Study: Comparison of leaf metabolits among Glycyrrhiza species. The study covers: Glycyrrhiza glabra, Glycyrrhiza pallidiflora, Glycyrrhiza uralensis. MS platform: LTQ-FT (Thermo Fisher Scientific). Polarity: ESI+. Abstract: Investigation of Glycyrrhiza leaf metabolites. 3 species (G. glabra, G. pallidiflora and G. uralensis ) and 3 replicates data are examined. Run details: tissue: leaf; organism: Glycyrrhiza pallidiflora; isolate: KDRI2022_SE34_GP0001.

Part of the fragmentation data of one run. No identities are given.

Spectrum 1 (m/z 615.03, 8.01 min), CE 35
Mass;Intensity
404.97;159
422.96;1000

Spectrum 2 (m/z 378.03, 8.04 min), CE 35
Mass;Intensity
309.96;1000

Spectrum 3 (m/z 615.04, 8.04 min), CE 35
Mass;Intensity
405.04;167
422.98;1000

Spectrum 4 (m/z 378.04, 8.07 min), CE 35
Mass;Intensity
309.99;1000

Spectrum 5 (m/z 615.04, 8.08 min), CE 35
Mass;Intensity
404.99;163
423.00;1000

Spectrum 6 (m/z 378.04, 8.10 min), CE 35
Mass;Intensity
309.96;1000

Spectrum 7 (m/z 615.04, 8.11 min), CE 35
Mass;Intensity
405.04;174
422.96;1000

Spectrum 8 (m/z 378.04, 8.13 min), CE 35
Mass;Intensity
309.99;1000

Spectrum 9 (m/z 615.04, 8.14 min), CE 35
Mass;Intensity
404.97;158
422.99;1000

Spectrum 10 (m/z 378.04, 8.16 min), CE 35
Mass;Intensity
309.95;1000

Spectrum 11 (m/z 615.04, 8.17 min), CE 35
Mass;Intensity
405.06;171
422.99;1000

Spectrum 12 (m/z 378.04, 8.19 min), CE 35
Mass;Intensity
309.98;1000

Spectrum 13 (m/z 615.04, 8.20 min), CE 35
Mass;Intensity
404.99;162
422.99;1000

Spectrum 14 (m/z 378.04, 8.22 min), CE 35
Mass;Intensity
309.97;1000

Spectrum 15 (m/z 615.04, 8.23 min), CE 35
Mass;Intensity
405.06;158
423.00;1000

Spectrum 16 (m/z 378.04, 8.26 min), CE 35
Mass;Intensity
309.97;1000

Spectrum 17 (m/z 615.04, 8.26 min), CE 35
Mass;Intensity
404.98;164
422.96;1000

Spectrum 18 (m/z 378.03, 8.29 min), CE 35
Mass;Intensity
309.97;1000

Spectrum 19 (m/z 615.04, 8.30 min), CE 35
Mass;Intensity
404.99;171
422.99;1000

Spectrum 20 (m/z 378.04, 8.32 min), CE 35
Mass;Intensity
309.98;1000

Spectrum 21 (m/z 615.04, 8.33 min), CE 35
Mass;Intensity
404.98;158
423.01;1000

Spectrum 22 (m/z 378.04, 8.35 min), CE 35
Mass;Intensity
309.98;1000

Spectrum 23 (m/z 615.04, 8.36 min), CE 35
Mass;Intensity
405.01;164
422.99;1000

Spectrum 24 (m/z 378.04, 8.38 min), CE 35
Mass;Intensity
309.98;1000

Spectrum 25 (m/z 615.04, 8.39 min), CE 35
Mass;Intensity
405.09;166
422.97;1000

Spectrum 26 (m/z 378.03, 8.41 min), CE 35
Mass;Intensity
309.94;1000

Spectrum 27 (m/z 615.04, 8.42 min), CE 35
Mass;Intensity
404.97;164
423.01;1000

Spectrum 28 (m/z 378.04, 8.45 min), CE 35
Mass;Intensity
309.99;1000

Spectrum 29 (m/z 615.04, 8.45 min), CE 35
Mass;Intensity
405.01;169
422.97;1000

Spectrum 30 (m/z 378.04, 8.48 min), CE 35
Mass;Intensity
309.97;1000
